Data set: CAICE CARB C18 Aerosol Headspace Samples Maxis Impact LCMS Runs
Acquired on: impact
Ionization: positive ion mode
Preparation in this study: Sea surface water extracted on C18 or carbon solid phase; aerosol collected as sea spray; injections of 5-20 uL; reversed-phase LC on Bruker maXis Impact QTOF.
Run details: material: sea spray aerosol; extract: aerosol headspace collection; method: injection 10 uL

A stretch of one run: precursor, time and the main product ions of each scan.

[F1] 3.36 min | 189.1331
> 93.1145 4
> 108.0445 4
> 113.0921 4
> 118.0495 6
> 119.0593 8
> 128.9217 4
> 131.0582 17
> 132.0673 100
> 132.9601 6
> 133.0718 26
> 145.0751 29
> 146.0842 5
> 147.0886 7
> 158.0813 6
> 176.0088 4

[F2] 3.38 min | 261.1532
> 98.9734 5
> 131.0610 16
> 132.0679 44
> 133.0728 6
> 145.0760 20
> 146.0831 5
> 215.1553 47
> 216.1576 8
> 243.1506 100
> 244.1523 18

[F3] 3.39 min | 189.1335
> 71.9123 11
> 72.0422 9
> 101.9843 10
> 106.0628 19
> 107.0731 23
> 108.0792 23
> 110.9745 9
> 116.0572 9
> 118.8872 9
> 120.0828 10
> 128.0988 10
> 130.0648 13
> 131.0608 17
> 132.0679 41
> 133.0724 19
> 134.0598 82
> 136.0488 12
> 139.0075 10
> 141.0225 17
> 142.9535 9
> 145.0274 9
> 145.0739 17
> 145.0921 9
> 148.0727 15
> 149.0838 77
> 150.0919 100
> 159.0916 16
> 174.0894 15

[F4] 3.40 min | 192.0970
> 106.0647 25
> 107.0719 33
> 108.0797 40
> 109.0815 5
> 131.0697 4
> 132.0784 7
> 134.0603 75
> 135.0650 8
> 148.0762 5
> 149.0838 80
> 150.0912 100
> 151.0936 12
> 174.0921 14
> 181.0725 4

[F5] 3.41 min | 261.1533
> 98.9743 11
> 131.0599 9
> 132.0672 48
> 133.0731 8
> 145.0770 15
> 146.0809 10
> 153.0898 5
> 186.1118 4
> 187.1283 6
> 201.1412 6
> 215.1544 46
> 216.1608 12
> 243.1496 100
> 244.1531 11

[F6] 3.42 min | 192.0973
> 106.0638 21
> 107.0716 29
> 108.0793 43
> 120.0813 5
> 132.0795 7
> 134.0594 65
> 135.0637 4
> 148.0740 6
> 149.0834 59
> 150.0912 100
> 151.0925 11
> 174.0925 9

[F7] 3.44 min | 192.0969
> 88.8973 6
> 106.0633 13
> 107.0701 32
> 108.0784 36
> 109.0780 9
> 112.0150 5
> 115.0578 6
> 118.0257 5
> 132.0816 8
> 132.9579 5
> 134.0589 93
> 134.0824 8
> 135.0661 5
> 139.0410 5
> 147.1191 10
> 148.0779 6
> 148.9863 5
> 149.0300 5
> 149.0842 57
> 149.9613 5
> 150.0921 100
> 150.9704 10
> 151.0929 16
> 163.0696 5
> 174.0940 20
> 179.0291 5
> 181.0825 6
> 190.1414 6

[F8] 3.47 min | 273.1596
> 98.9751 66
> 111.0806 68
> 114.9693 41
> 120.0915 43
> 123.0804 57
> 129.9760 44
> 132.0651 70
> 132.9548 52
> 134.0683 50
> 135.0394 46
> 137.1109 61
> 142.9966 46
> 147.0316 41
> 150.9688 71
> 163.0754 40
> 165.0922 100
> 168.9911 42
> 175.0050 39
> 175.0892 45
> 179.0425 42
> 181.0804 45
> 188.9903 42
> 190.0936 42
> 195.1012 62
> 239.1793 44
> 242.0480 40
> 255.0577 46
> 271.1543 61

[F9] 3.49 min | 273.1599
> 100.9825 48
> 104.8478 41
> 111.0447 43
> 120.0499 63
> 123.0790 67
> 128.0199 43
> 132.9581 100
> 133.0798 62
> 133.0982 43
> 135.9861 45
> 146.0859 44
> 158.9364 56
> 159.1106 41
> 160.1119 43
> 172.1151 49
> 173.9629 62
> 175.0100 45
> 175.0653 47
> 191.9711 87
> 192.0037 42
> 194.1175 42
> 209.7530 43
> 213.1074 42
> 215.0549 46
> 219.2176 45
> 224.0907 42
> 230.9988 43
> 271.1436 50

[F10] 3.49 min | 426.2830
> 94.0628 7
> 167.0988 8
> 176.0534 9
> 179.1274 8
> 181.0504 8
> 182.1175 12
> 183.1204 8
> 188.0099 8
> 188.1627 9
> 195.1534 8
> 196.1306 32
> 197.1399 11
> 200.1239 11
> 209.0853 8
> 210.1131 7
> 213.1591 100
> 214.1435 27
> 214.1633 24
> 220.1106 7
> 223.0999 9
> 227.1759 22
> 228.1739 12
> 229.1406 17
> 237.0994 9
> 257.1992 8
> 266.1253 9
> 281.1071 8
> 296.1123 7

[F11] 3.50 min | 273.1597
> 98.0898 29
> 105.0658 35
> 119.0854 43
> 123.0798 86
> 131.0846 53
> 131.9512 60
> 132.9567 32
> 133.9599 28
> 142.9555 76
> 143.0820 28
> 143.9039 32
> 149.0931 32
> 150.9643 28
> 152.0776 28
> 153.0913 33
> 159.0894 30
> 163.1100 32
> 164.0716 29
> 167.1065 29
> 191.9719 100
> 192.0203 31
> 197.0460 28
> 198.1305 32
> 203.1301 30
> 211.0655 29
> 218.0767 31
> 238.1898 28
> 257.1630 34

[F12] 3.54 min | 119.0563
> 52.9575 7
> 56.9151 4
> 57.0770 8
> 92.0483 22
> 92.0639 8
> 96.9646 8
> 100.1072 6
> 102.0245 7
> 103.0535 7
> 107.0730 9
> 119.0601 100

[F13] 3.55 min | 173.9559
> 92.0448 11
> 94.9581 13
> 95.0841 10
> 98.9760 11
> 105.0537 14
> 108.1044 9
> 116.9695 10
> 119.0087 8
> 119.0651 15
> 119.0869 11
> 122.0475 12
> 126.0878 10
> 130.9622 10
> 131.0581 23
> 132.0678 100
> 132.9561 11
> 133.0772 19
> 140.9588 8
> 142.9562 8
> 143.0632 9
> 145.0761 35
> 148.9840 11
> 149.9687 9
> 155.0546 8
> 157.0770 13
> 158.0844 54
> 159.0891 15
> 172.1075 9

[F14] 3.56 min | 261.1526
> 97.0613 6
> 98.9748 28
> 109.0632 6
> 121.1030 6
> 123.0789 8
> 131.0591 25
> 132.0683 52
> 133.0729 13
> 139.9900 4
> 145.0761 23
> 146.0820 14
> 159.0569 5
> 160.9953 4
> 171.0944 5
> 172.1019 6
> 173.1092 6
> 175.0654 4
> 175.1233 4
> 178.9990 4
> 187.1264 14
> 188.1328 4
> 196.1483 4
> 201.1392 85
> 202.1411 6
> 229.1341 100
> 230.1386 20
> 231.1385 6
> 244.1812 6

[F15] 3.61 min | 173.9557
> 75.9214 13
> 90.8808 9
> 91.9894 8
> 95.0878 10
> 98.9695 19
> 103.0595 8
> 107.0318 10
> 111.0752 10
> 113.0581 12
> 116.9694 9
> 116.9888 9
> 117.0705 10
> 119.0628 19
> 129.0638 10
> 131.0583 49
> 132.0669 100
> 133.0762 26
> 143.0603 8
> 145.0656 10
> 146.0840 23
> 147.0835 14
> 155.9993 9
> 157.0823 10
> 158.0838 48
> 159.0392 8
> 159.0869 34
> 160.0913 11
> 165.0205 9

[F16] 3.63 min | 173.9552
> 91.1008 10
> 95.0840 9
> 106.0739 11
> 111.9886 10
> 113.9717 11
> 119.0580 26
> 123.0515 12
> 125.0960 10
> 131.0588 36
> 132.0667 100
> 133.0111 9
> 139.8888 11
> 142.0871 11
> 145.0775 9
> 146.0863 10
> 147.0098 9
> 151.0347 10
> 153.0257 9
> 153.0948 9
> 155.0570 9
> 155.9820 11
> 156.0814 9
> 157.0746 27
> 158.0811 54
> 159.0880 9
> 160.0843 9
> 163.0721 9
> 166.9703 9

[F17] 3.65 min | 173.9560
> 67.9299 15
> 85.9742 17
> 91.0516 16
> 92.0467 15
> 97.0410 16
> 97.9856 15
> 98.9743 15
> 118.0517 18
> 119.0412 21
> 128.9905 16
> 130.0781 17
> 131.0625 40
> 131.9720 16
> 132.0674 100
> 133.0737 25
> 138.0486 19
> 143.1131 16
> 144.0281 19
> 145.0775 27
> 146.0831 16
> 148.0873 18
> 151.8473 15
> 157.0743 54
> 158.0844 65
> 159.0896 16
> 160.1020 15
> 166.9829 15
> 171.0980 18

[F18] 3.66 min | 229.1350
> 91.0515 14
> 93.0837 14
> 100.9686 14
> 105.0670 32
> 107.0845 19
> 109.0687 18
> 109.1012 15
> 119.0835 16
> 122.0712 15
> 122.1046 17
> 123.0791 100
> 124.0823 25
> 129.0662 16
> 131.0802 15
> 137.0679 15
> 139.1161 18
> 141.0012 18
> 149.0941 28
> 150.0953 15
> 151.1179 16
> 152.0433 17
> 163.0265 17
> 163.1108 22
> 178.1283 14
> 179.0392 16
> 187.0488 15
> 187.0978 15
> 191.0397 15

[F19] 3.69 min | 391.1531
> 99.0475 7
> 111.0117 15
> 111.0827 13
> 113.0266 42
> 115.0061 16
> 129.0211 20
> 131.0366 45
> 133.0173 11
> 149.0485 18
> 151.0286 10
> 171.0327 9
> 171.0688 66
> 172.0732 9
> 189.0405 8
> 189.0807 100
> 190.0883 8
> 207.0888 53
> 208.0910 14
> 211.0820 10
> 213.0782 9
> 213.1471 10
> 215.0602 42
> 221.0768 26
> 231.0939 12
> 233.0691 42
> 234.0717 10
> 251.0793 11
> 290.1069 9

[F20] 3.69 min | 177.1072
> 55.0621 6
> 58.0608 4
> 88.9329 4
> 95.0666 5
> 98.9784 5
> 101.0205 6
> 103.0382 100
> 104.0450 5
> 105.0414 4
> 106.9352 6
> 111.1002 4
> 115.0482 5
> 117.0706 4
> 119.0544 11
> 130.0599 5
> 131.0619 19
> 132.0679 33
> 132.0847 10
> 133.0742 5
> 133.0937 6
> 134.0567 5
> 145.0761 6
> 146.0819 5
> 157.0668 4
> 160.0667 6
> 164.0666 5
> 172.9903 4
> 175.1225 21

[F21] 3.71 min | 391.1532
> 111.0081 16
> 113.0257 35
> 115.0089 17
> 119.0868 9
> 125.0649 10
> 131.0392 23
> 133.0128 15
> 149.0473 36
> 161.0520 12
> 165.0130 14
> 171.0697 34
> 175.0648 12
> 189.0798 100
> 199.1035 9
> 201.0215 10
> 207.0906 33
> 213.0803 15
> 214.1712 11
> 215.0591 23
> 221.0751 77
> 223.1287 11
> 231.0625 13
> 233.0713 28
> 236.0588 13
> 251.0795 16
> 262.1955 10
> 282.9931 10
> 386.0482 10

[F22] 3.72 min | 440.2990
> 98.0545 6
> 113.9629 4
> 152.1081 7
> 196.1332 36
> 197.1400 4
> 199.0933 7
> 211.0657 5
> 214.1435 26
> 215.1462 9
> 227.1764 100
> 228.1820 20
> 231.0838 4
> 261.1040 5
> 269.1345 4
> 271.1478 6

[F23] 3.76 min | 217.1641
> 132.9579 7
> 145.0763 100
> 146.0795 11
> 160.1024 5

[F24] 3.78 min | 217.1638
> 98.9735 8
> 114.9460 5
> 119.0599 11
> 132.0678 6
> 132.9576 14
> 133.9600 6
> 142.9548 13
> 145.0756 100
> 146.0789 10
> 150.9689 6
> 158.0821 5
> 159.0929 6
> 160.1008 8

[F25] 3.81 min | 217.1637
> 98.9746 31
> 113.0792 11
> 114.9467 35
> 115.9585 11
> 119.0519 10
> 123.0779 26
> 125.0248 11
> 128.0604 21
> 132.9570 46
> 133.9592 11
> 139.0034 10
> 139.0714 10
> 142.9531 43
> 145.0755 100
> 149.0081 10
> 150.9678 18
> 156.0663 13
> 157.0741 11
> 158.9489 13
> 159.0949 23
> 162.9679 10
> 167.0987 10
> 171.0902 12
> 173.0451 10
> 177.0971 10
> 188.1054 11
> 191.0872 10
> 212.0575 11

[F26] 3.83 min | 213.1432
> 90.9479 12
> 95.0840 13
> 98.0662 11
> 100.9386 10
> 105.0148 10
> 107.0818 10
> 109.0056 10
> 113.9501 10
> 114.9443 39
> 119.0816 12
> 125.0582 11
> 128.9938 12
> 131.9563 20
> 132.9582 100
> 133.9625 10
> 139.0382 10
> 140.0582 10
> 140.9586 15
> 141.0155 10
> 142.9524 46
> 143.9495 12
> 147.9710 11
> 149.9605 15
> 150.9698 39
> 166.9986 11
> 173.0112 11
> 191.9821 16
> 198.1278 12

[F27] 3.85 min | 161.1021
> 82.0660 10
> 92.0485 12
> 98.9682 14
> 99.9738 10
> 100.1031 14
> 104.0004 12
> 105.0026 14
> 105.0658 13
> 109.1074 12
> 116.9887 13
> 119.0605 11
> 121.8653 13
> 127.9659 13
> 131.0573 12
> 131.9535 16
> 132.0335 11
> 132.0682 54
> 134.0313 13
> 141.0224 11
> 143.0535 15
> 145.0134 13
> 145.0757 100
> 145.9075 12
> 146.0824 35
> 146.1069 11
> 148.0847 12
> 151.0053 11
> 157.0168 16

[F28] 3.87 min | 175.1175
> 91.0550 16
> 98.9736 20
> 115.0504 9
> 116.0657 22
> 119.0888 9
> 120.0609 9
> 128.0627 10
> 129.0726 11
> 131.0615 28
> 131.0851 26
> 132.0673 100
> 132.9550 9
> 133.0694 23
> 137.0247 10
> 139.0067 16
> 140.0040 9
> 143.0857 11
> 145.0774 20
> 146.0853 18
> 153.1241 9
> 157.0750 19
> 158.0812 14
> 159.0865 19
> 161.0115 9
> 162.1161 11
> 165.9901 11
> 167.0242 9
> 173.1045 11

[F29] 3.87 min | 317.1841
> 110.0379 43
> 130.9699 44
> 132.0708 39
> 133.0784 55
> 137.0922 35
> 143.0773 40
> 149.0543 38
> 154.0482 36
> 156.0217 38
> 156.9820 37
> 165.9927 39
> 167.0345 42
> 173.0687 42
> 175.9790 35
> 177.1263 39
> 181.1238 36
> 189.0811 45
> 195.0730 57
> 215.0566 61
> 244.0847 37
> 247.0918 60
> 255.1019 38
> 258.1793 38
> 261.1316 100
> 262.1309 67
> 273.1044 39
> 274.9808 37
> 315.1785 45

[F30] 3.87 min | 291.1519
> 98.9722 17
> 107.0827 14
> 109.0513 16
> 110.0608 15
> 125.1026 16
> 129.0706 23
> 136.0441 15
> 140.0558 16
> 149.9564 16
> 158.1027 16
> 165.0231 15
> 165.0563 17
> 167.9164 18
> 173.9584 17
> 174.1115 16
> 191.9817 15
> 195.0912 17
> 202.0687 16
> 209.0825 15
> 222.0977 15
> 224.1384 16
> 234.1285 15
> 237.1261 16
> 241.0187 17
> 247.0968 31
> 248.1054 100
> 274.1325 52
> 289.0882 20

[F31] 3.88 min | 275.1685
> 131.0600 12
> 132.0676 30
> 133.0741 5
> 145.0764 15
> 159.0918 4
> 215.1548 41
> 216.1576 6
> 243.1501 100
> 244.1527 14

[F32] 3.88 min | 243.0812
> 53.9623 9
> 93.0703 10
> 98.9743 37
> 121.0982 13
> 121.9905 11
> 123.0830 27
> 125.0582 10
> 131.9536 14
> 132.0724 9
> 137.0992 15
> 143.0631 9
> 145.0769 16
> 147.1193 10
> 149.1057 10
> 153.1315 11
> 154.1224 9
> 158.0703 9
> 163.1115 9
> 167.1088 10
> 169.0888 15
> 170.0714 19
> 172.0859 100
> 192.0929 9
> 198.0664 63
> 200.0831 16
> 216.0736 9
> 217.0853 18
> 241.1484 9

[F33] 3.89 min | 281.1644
> 92.0543 11
> 95.0840 10
> 98.9782 11
> 98.9914 10
> 100.1111 12
> 119.0504 24
> 122.0191 12
> 123.0802 15
> 135.0740 10
> 140.0700 10
> 149.0568 10
> 149.1005 10
> 157.1116 12
> 161.0620 14
> 165.0900 42
> 168.9548 10
> 175.0417 11
> 177.0234 11
> 179.9722 11
> 183.1340 10
> 187.2256 13
> 193.0386 10
> 209.0855 10
> 223.1308 100
> 225.0922 12
> 225.1310 10
> 234.1529 11
> 279.1602 10

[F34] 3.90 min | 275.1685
> 131.0600 10
> 132.0679 36
> 133.0728 6
> 145.0750 15
> 146.0812 5
> 215.1550 45
> 216.1557 8
> 243.1498 100
> 244.1523 16

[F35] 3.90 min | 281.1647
> 98.9718 20
> 116.9845 15
> 117.1459 16
> 119.0476 53
> 120.0500 27
> 120.0762 18
> 126.9848 15
> 135.0417 16
> 141.0603 19
> 151.9281 15
> 161.0292 15
> 165.0882 48
> 165.1126 16
> 171.9848 16
> 173.9542 16
> 177.1396 17
> 178.0194 15
> 179.0185 15
> 193.0253 16
> 195.0664 15
> 211.0771 15
> 216.1313 15
> 220.1668 18
> 221.1185 15
> 223.1306 100
> 227.0549 29
> 232.9950 18
> 245.0800 26

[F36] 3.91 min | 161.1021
> 50.9094 8
> 55.9824 8
> 96.9920 6
> 98.9782 7
> 99.8745 6
> 100.9746 8
> 103.0555 7
> 105.0740 7
> 119.0572 11
> 119.8497 6
> 120.0696 11
> 121.0019 8
> 123.0868 10
> 132.0702 16
> 133.0478 6
> 133.0698 10
> 137.1086 9
> 139.0106 7
> 141.0178 6
> 145.0757 100
> 145.1232 8
> 146.0823 43
> 147.0676 7
> 147.0855 6
> 147.1063 6
> 156.9771 8
> 159.0117 8
> 159.0920 8

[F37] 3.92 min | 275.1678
> 119.0601 4
> 131.0619 13
> 132.0675 29
> 132.9578 5
> 133.0746 8
> 145.0746 13
> 146.0805 5
> 215.1539 42
> 216.1577 10
> 243.1502 100
> 244.1527 19

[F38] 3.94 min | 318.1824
> 97.1056 8
> 98.9802 9
> 106.0714 8
> 107.0257 9
> 118.0837 16
> 123.1219 8
> 124.1113 100
> 124.1448 8
> 125.1154 16
> 129.0639 8
> 141.1122 8
> 148.0944 9
> 153.0897 9
> 155.0149 8
> 155.0619 8
> 158.9741 8
> 173.1263 8
> 181.1828 9
> 184.0177 8
> 187.9800 8
> 191.0434 8
> 193.0275 8
> 203.1557 9
> 214.1050 9
> 235.2863 8
> 242.1361 24
> 243.1443 15
> 272.1838 8

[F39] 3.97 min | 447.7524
> 102.0653 32
> 107.0873 18
> 109.0992 26
> 119.0477 17
> 120.0414 18
> 129.0752 17
> 133.0847 62
> 166.0916 35
> 173.0480 17
> 177.1126 100
> 192.1010 17
> 193.0663 19
> 199.0661 17
> 210.1162 17
> 214.0635 19
> 219.1795 18
> 221.1392 36
> 236.0954 21
> 239.0871 18
> 247.0907 20
> 259.1326 18
> 265.0853 21
> 275.0844 26
> 275.1197 24
> 279.1692 17
> 284.1463 18
> 369.1244 21
> 391.1836 18

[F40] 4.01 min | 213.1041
> 95.1248 16
> 98.0782 12
> 105.0700 12
> 114.9468 16
> 115.9416 13
> 119.0523 24
> 123.0825 12
> 125.0504 12
> 125.1006 13
> 129.9512 12
> 130.0849 14
> 130.9662 14
> 131.9514 18
> 132.0292 12
> 132.9574 100
> 133.9598 12
> 139.1116 12
> 142.9536 77
> 149.0971 13
> 149.9630 25
> 150.9692 39
> 154.0312 13
> 155.9789 20
> 159.0044 12
> 165.9853 12
> 173.9627 22
> 179.0420 17
> 191.9021 14

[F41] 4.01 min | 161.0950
> 72.0896 7
> 92.0468 8
> 96.9921 9
> 99.9760 6
> 102.9970 9
> 110.0401 9
> 110.9704 8
> 115.0590 8
> 116.9846 7
> 117.0406 9
> 119.0673 10
> 120.0589 8
> 121.0088 10
> 123.1156 11
> 124.9472 8
> 124.9917 16
> 131.0546 6
> 132.0671 14
> 133.0627 7
> 133.0801 10
> 134.1467 6
> 139.9737 6
> 145.0748 100
> 146.0423 7
> 146.0817 31
> 146.1144 10
> 147.0824 17
> 148.0849 9

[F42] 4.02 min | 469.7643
> 102.0678 28
> 124.0804 25
> 131.0756 27
> 133.0847 100
> 139.1091 24
> 141.0556 24
> 144.0771 50
> 146.0975 26
> 150.1246 26
> 152.0826 26
> 155.1003 26
> 166.0923 24
> 177.1136 55
> 203.0680 41
> 207.1434 26
> 210.1191 24
> 241.0722 33
> 244.1346 24
> 249.1054 24
> 253.0952 26
> 255.1084 24
> 262.1117 38
> 269.1759 37
> 297.1709 31
> 307.7498 28
> 329.2028 24
> 437.2265 26
> 447.2417 35

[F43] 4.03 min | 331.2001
> 113.0624 20
> 119.0564 19
> 123.0802 38
> 123.9931 21
> 131.0825 19
> 133.0731 30
> 142.9918 18
> 148.1187 22
> 149.0568 31
> 149.0932 19
> 152.9643 21
> 153.0331 23
> 160.9586 25
> 168.0185 21
> 168.9962 20
> 173.0898 18
> 178.9733 22
> 182.1290 18
> 204.0584 22
> 208.1090 20
> 212.0288 19
> 230.1083 18
> 262.0506 20
> 279.0274 18
> 309.0978 20
> 322.1154 18
> 329.1929 100
> 329.2278 29

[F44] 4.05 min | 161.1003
> 89.0717 8
> 91.0533 14
> 92.0493 11
> 101.0105 7
> 103.0514 5
> 109.0949 6
> 115.0033 7
> 115.0528 6
> 116.9887 6
> 118.0451 7
> 119.0632 9
> 120.0630 6
> 120.9909 6
> 121.0106 8
> 131.0527 5
> 132.0659 23
> 133.0693 7
> 136.9921 8
> 138.9003 6
> 138.9683 6
> 144.0828 8
> 145.0392 6
> 145.0742 100
> 145.1015 8
> 146.0156 5
> 146.0827 30
> 147.0829 11
> 159.0242 6

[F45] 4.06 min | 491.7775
> 98.9446 18
> 102.0659 21
> 122.0674 19
> 124.0801 37
> 133.0852 100
> 144.0807 40
> 146.0936 27
> 166.0896 18
> 177.1104 29
> 178.1138 32
> 188.1028 17
> 210.9732 19
> 229.0778 19
> 237.1599 20
> 242.0913 18
> 247.0797 18
> 261.0835 22
> 263.1414 18
> 268.0528 22
> 277.0991 18
> 277.1412 18
> 281.1807 21
> 306.1262 18
> 309.1618 24
> 321.1216 22
> 332.1173 18
> 337.2030 22
> 417.1988 18

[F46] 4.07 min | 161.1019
> 70.9877 8
> 89.9976 8
> 91.0572 12
> 92.0467 10
> 93.0511 8
> 97.9855 10
> 104.9904 9
> 105.0679 10
> 107.0483 10
> 112.9863 9
> 115.0567 12
> 116.9845 9
> 118.0538 11
> 119.0599 17
> 119.0846 9
> 121.0063 13
> 123.0118 8
> 130.0621 10
> 131.0559 11
> 132.0654 26
> 133.0570 13
> 143.0037 8
> 144.0830 9
> 145.0766 100
> 146.0825 73
> 147.0943 10
> 148.0146 8
> 151.0056 8

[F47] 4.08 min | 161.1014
> 91.0515 5
> 92.0601 7
> 92.9955 6
> 93.0511 7
> 98.9756 6
> 100.9886 7
> 103.0192 8
> 105.0696 5
> 112.9948 7
> 117.0663 5
> 117.9588 6
> 119.0151 5
> 119.0593 24
> 120.9823 6
> 121.0413 8
> 126.9692 7
> 127.0095 7
> 130.9186 7
> 131.0656 8
> 132.0667 23
> 133.0547 7
> 139.0364 6
> 140.0065 7
> 145.0370 5
> 145.0757 100
> 146.0820 32
> 147.0881 8
> 153.0233 5

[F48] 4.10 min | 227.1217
> 105.0679 23
> 107.0490 6
> 107.0842 12
> 109.0636 17
> 111.0432 8
> 112.9947 9
> 119.0858 11
> 121.0644 8
> 121.0987 31
> 123.0789 100
> 124.0844 9
> 129.0710 11
> 130.0768 9
> 135.0818 12
> 136.0855 9
> 139.1107 7
> 143.0837 12
> 145.0105 8
> 145.0980 9
> 147.1150 7
> 149.0971 36
> 158.0754 8
> 163.1140 8
> 169.0819 9
> 173.0948 12
> 179.0396 7
> 183.0854 6
> 191.1076 10

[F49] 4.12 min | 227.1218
> 57.9381 4
> 91.0534 6
> 93.0684 8
> 103.0542 5
> 105.0699 15
> 107.0876 6
> 108.0562 8
> 109.0637 10
> 117.0668 5
> 119.0851 7
> 121.0624 10
> 121.1008 19
> 123.0794 100
> 124.0829 18
> 130.0765 11
> 131.0870 8
> 135.0777 10
> 135.1182 5
> 139.1143 5
> 145.1007 17
> 149.0956 32
> 150.0965 6
> 155.0570 4
> 163.1093 7
> 169.0832 4
> 173.0910 9
> 191.1083 5

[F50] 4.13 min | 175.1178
> 64.9153 8
> 77.9747 8
> 93.0703 8
> 96.0912 8
> 98.9737 11
> 105.0666 13
> 117.9614 9
> 119.0889 14
> 120.9963 10
> 121.0566 8
> 125.0560 8
> 129.0662 13
> 131.0597 32
> 132.0668 100
> 133.0714 13
> 134.0797 8
> 142.0753 8
> 143.0631 11
> 144.9675 8
> 145.0321 9
> 145.0759 15
> 146.0883 8
> 156.0689 8
> 157.0768 17
> 158.0815 18
> 161.0216 8
> 171.0865 8
> 173.1057 13

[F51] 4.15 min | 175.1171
> 55.0547 14
> 98.9751 50
> 105.0697 20
> 110.1089 18
> 110.9766 15
> 116.9846 14
> 118.8959 16
> 119.0598 28
> 123.0140 13
> 124.9382 14
> 128.0605 21
> 128.9826 16
> 129.0188 13
> 129.0683 22
> 130.0554 14
> 130.0780 16
> 131.0585 37
> 131.0849 14
> 132.0679 100
> 133.0711 21
> 140.9611 16
> 142.0730 13
> 145.0776 57
> 145.0969 24
> 157.0781 15
> 158.0831 18
> 159.0854 16
> 173.1070 21
